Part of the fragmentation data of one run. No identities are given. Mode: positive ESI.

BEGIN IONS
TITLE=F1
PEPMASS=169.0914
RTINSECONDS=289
109.068 100
81.072 68
123.084 58
111.048 22
79.057 18
169.092 15
67.056 13
127.079 9
151.080 7
95.088 7
97.926 6
124.144 6
END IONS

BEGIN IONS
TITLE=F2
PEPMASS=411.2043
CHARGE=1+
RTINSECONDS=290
177.060 100
145.033 63
147.049 52
235.151 29
117.037 24
265.163 18
119.053 13
180.107 12
107.052 10
149.064 8
304.188 7
72.083 7
89.041 5
89.110 4
91.057 4
138.096 4
245.173 4
95.088 4
305.195 4
218.124 4
99.084 3
210.244 3
END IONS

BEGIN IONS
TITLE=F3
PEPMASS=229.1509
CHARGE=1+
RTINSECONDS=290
109.068 100
109.105 99
67.056 93
229.149 65
81.072 50
135.085 28
173.122 27
107.089 27
169.091 27
123.121 23
83.088 23
123.084 21
193.128 20
57.035 19
85.067 17
147.122 16
79.057 14
165.133 13
95.089 12
175.117 12
119.089 11
91.057 10
55.056 10
111.084 9
105.073 9
155.111 8
93.072 8
71.051 7
END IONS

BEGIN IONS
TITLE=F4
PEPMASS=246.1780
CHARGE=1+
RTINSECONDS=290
109.068 100
169.091 75
193.128 57
135.085 43
81.072 37
211.139 32
123.121 32
107.089 26
229.150 22
85.067 20
229.114 18
123.084 16
183.144 15
111.048 14
165.133 11
175.117 11
79.057 9
95.088 8
147.121 7
101.063 6
83.088 6
119.089 6
187.102 6
192.115 5
228.138 5
127.078 5
151.116 5
141.095 4
END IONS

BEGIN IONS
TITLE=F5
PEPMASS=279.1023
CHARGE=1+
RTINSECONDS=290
279.102 100
149.028 55
219.064 40
201.053 28
173.057 6
57.072 3
END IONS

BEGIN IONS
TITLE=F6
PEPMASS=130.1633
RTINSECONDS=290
130.163 100
88.115 53
87.007 16
74.099 12
74.026 11
57.072 9
84.047 5
84.083 5
78.001 4
85.067 3
113.967 3
89.943 2
63.923 2
102.094 2
102.958 2
END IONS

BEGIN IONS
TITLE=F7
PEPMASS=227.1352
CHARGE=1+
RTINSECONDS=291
123.084 100
111.048 70
163.117 61
169.091 48
181.128 47
121.105 46
191.113 39
83.052 37
93.073 34
107.089 33
111.084 32
149.101 28
227.133 27
109.068 27
67.056 26
81.072 22
97.068 22
135.121 21
153.132 20
145.106 19
135.084 17
79.057 16
55.020 16
109.105 12
95.088 10
69.072 10
173.101 10
119.089 9
END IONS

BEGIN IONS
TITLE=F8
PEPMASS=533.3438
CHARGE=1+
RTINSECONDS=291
480.292 100
126.026 86
462.281 35
337.262 17
159.121 17
145.106 14
105.073 13
95.088 12
81.072 11
93.073 10
107.089 10
161.137 10
119.089 9
157.106 9
133.105 9
147.121 9
108.015 8
135.121 8
208.071 7
85.067 7
91.057 6
185.138 6
173.138 6
131.090 6
55.056 6
121.106 6
183.123 5
171.123 5
END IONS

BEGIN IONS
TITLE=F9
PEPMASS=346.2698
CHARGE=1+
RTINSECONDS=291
60.046 100
346.269 34
282.125 17
328.131 17
202.023 17
95.089 12
211.140 11
328.258 11
67.056 10
130.127 9
97.068 8
184.011 8
132.016 8
91.057 7
55.056 7
109.032 7
173.123 7
125.100 7
81.072 7
160.138 7
156.017 6
79.057 6
133.106 6
225.119 6
105.073 6
293.221 6
142.127 6
114.005 6
END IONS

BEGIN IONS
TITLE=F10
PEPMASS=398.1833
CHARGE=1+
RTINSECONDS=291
227.125 100
255.121 79
130.069 40
70.067 40
283.116 31
398.182 8
158.066 6
255.095 6
176.076 5
81.073 5
318.755 4
105.925 4
347.816 4
97.067 3
78.112 3
77.907 3
END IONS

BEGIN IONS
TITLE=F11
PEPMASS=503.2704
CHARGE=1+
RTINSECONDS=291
272.136 100
366.181 46
138.096 43
107.052 38
503.270 14
260.136 12
154.091 10
254.125 7
212.113 5
94.068 5
200.113 5
397.225 4
120.084 4
136.080 3
END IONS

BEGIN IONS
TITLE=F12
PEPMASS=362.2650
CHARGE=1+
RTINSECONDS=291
291.204 100
81.072 95
309.216 79
67.056 54
93.073 52
137.100 45
97.068 44
79.057 43
69.072 39
95.089 36
173.123 36
107.089 36
55.056 31
105.073 30
121.105 29
273.193 28
123.084 28
109.068 26
83.088 26
83.052 24
97.104 23
91.057 23
125.100 20
81.036 18
109.105 17
95.052 17
131.090 17
133.105 16
END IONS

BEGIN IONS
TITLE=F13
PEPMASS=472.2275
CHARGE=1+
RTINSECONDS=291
107.052 100
472.227 44
366.181 31
260.135 15
154.091 14
258.120 13
200.114 12
94.068 9
136.080 7
186.097 7
365.174 6
198.097 5
306.158 4
79.057 4
137.064 4
292.143 4
364.167 4
346.303 3
272.135 3
END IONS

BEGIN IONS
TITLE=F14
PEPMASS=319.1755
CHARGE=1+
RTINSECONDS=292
148.080 100
166.092 81
194.087 38
273.168 26
301.164 25
106.069 14
134.064 10
319.174 8
124.079 7
135.072 6
176.076 5
93.073 4
79.057 4
81.072 3
138.095 3
291.180 3
136.080 3
149.089 3
END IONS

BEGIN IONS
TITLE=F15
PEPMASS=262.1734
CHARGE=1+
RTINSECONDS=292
227.135 100
111.048 41
191.113 35
181.128 29
163.117 27
209.124 25
83.052 14
153.132 13
111.084 10
67.056 10
135.121 8
109.105 8
93.073 7
145.106 7
99.084 7
81.072 6
173.101 5
55.020 5
121.105 5
131.090 4
107.089 4
79.057 3
97.068 3
149.101 3
109.068 3
147.122 3
END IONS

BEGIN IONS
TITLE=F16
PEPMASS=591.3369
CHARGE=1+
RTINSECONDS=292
343.176 100
591.335 35
164.076 21
136.080 18
466.247 8
211.130 8
225.145 7
467.256 6
180.108 4
283.153 4
END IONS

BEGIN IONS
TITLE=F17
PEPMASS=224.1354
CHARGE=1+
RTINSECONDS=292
224.135 100
93.073 69
165.060 36
79.057 21
121.069 20
91.057 19
58.067 13
60.083 7
119.053 7
113.967 5
95.052 5
105.048 4
141.963 3
155.980 3
77.041 3
159.974 2
97.972 2
END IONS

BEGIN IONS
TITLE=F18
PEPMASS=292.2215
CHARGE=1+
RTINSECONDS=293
99.047 100
117.058 51
71.051 46
221.161 42
87.047 32
239.171 28
69.072 24
95.088 23
123.084 22
115.042 15
113.063 15
97.068 15
67.056 15
81.072 14
83.088 12
119.089 11
55.056 11
79.057 11
109.068 11
93.072 10
109.104 10
91.057 9
133.106 8
99.084 8
71.088 7
183.163 7
160.960 6
182.128 6
END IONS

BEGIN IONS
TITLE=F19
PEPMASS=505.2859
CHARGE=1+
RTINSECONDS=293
168.107 100
399.240 78
107.052 70
108.084 57
505.285 57
274.152 42
150.096 27
275.184 25
293.195 24
214.129 22
272.136 10
233.172 9
83.088 7
126.095 7
180.107 6
166.091 5
339.217 5
167.100 5
381.228 4
79.057 4
55.056 4
273.140 4
END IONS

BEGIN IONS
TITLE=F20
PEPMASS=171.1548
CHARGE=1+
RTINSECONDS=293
72.047 100
171.154 89
89.074 85
83.088 37
55.056 23
148.982 18
111.084 15
125.100 14
130.970 12
89.943 9
107.089 5
93.072 5
69.072 5
153.096 4
135.086 4
95.053 3
END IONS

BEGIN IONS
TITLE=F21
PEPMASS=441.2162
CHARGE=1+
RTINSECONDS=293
177.060 100
145.033 51
265.163 30
117.037 19
149.064 6
441.215 5
248.136 3
89.041 3
END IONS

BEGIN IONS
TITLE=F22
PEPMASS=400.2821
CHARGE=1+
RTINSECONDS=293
329.221 100
347.232 80
271.214 46
159.122 42
254.212 38
253.203 36
283.214 27
161.137 24
145.106 20
147.122 16
67.056 14
265.204 13
171.123 13
239.187 13
311.210 13
81.072 13
93.073 12
273.230 12
105.073 11
169.107 11
365.242 11
157.106 10
289.188 10
173.137 10
143.089 8
133.105 8
225.172 8
245.216 8
END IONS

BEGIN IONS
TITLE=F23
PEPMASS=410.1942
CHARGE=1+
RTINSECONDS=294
107.052 100
213.098 56
119.053 24
91.057 6
79.056 4
97.068 4
END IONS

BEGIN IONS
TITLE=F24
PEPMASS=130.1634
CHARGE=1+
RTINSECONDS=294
130.163 100
88.115 46
74.026 15
87.007 14
74.099 11
57.072 8
84.083 4
84.047 3
78.001 3
86.009 2
85.067 2
62.890 2
89.912 2
END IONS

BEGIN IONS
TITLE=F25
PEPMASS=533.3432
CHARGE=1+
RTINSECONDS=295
480.292 100
126.026 95
462.282 61
337.263 23
159.122 20
119.089 20
133.105 17
95.088 16
319.252 16
105.073 15
107.089 15
208.070 13
145.106 13
81.072 12
93.073 11
199.154 11
147.122 11
157.106 10
225.170 9
209.138 9
213.170 9
227.150 8
185.139 8
173.138 8
498.302 8
131.090 7
161.137 7
187.154 7
END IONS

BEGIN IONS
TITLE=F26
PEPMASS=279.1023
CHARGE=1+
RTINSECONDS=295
279.102 100
149.028 56
219.064 38
201.053 29
173.057 6
97.068 2
269.156 2
164.995 2
77.041 2
END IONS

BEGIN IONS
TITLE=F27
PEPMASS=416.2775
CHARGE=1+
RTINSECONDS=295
363.227 100
299.210 54
281.199 28
345.216 26
253.203 20
223.156 17
93.073 13
209.140 11
327.203 11
107.089 11
169.108 10
269.161 10
131.089 9
309.192 9
157.105 9
287.172 8
263.188 8
241.168 8
91.057 8
95.088 8
67.057 7
349.006 7
79.057 7
208.188 7
360.999 6
188.162 6
END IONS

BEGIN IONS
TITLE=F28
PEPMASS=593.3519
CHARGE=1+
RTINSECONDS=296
344.183 100
593.351 67
343.176 56
285.168 34
136.080 15
211.129 14
164.076 12
468.263 11
225.145 9
271.152 9
212.137 8
270.145 7
283.153 6
469.270 6
345.183 5
269.137 4
83.088 4
180.108 3
121.092 3
END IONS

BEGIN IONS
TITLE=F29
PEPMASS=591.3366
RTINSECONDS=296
343.176 100
591.336 44
164.076 20
136.080 19
211.129 8
225.145 6
466.248 4
180.108 4
283.153 4
467.255 3
END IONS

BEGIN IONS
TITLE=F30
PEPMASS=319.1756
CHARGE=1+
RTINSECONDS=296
148.080 100
166.091 75
194.087 42
273.168 27
301.164 20
106.068 13
134.064 11
291.179 6
124.080 6
176.076 6
319.175 5
135.072 5
132.085 4
136.080 4
149.089 4
93.073 3
107.077 3
END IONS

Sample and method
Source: Mus musculus
MS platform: Q Exactive
Title: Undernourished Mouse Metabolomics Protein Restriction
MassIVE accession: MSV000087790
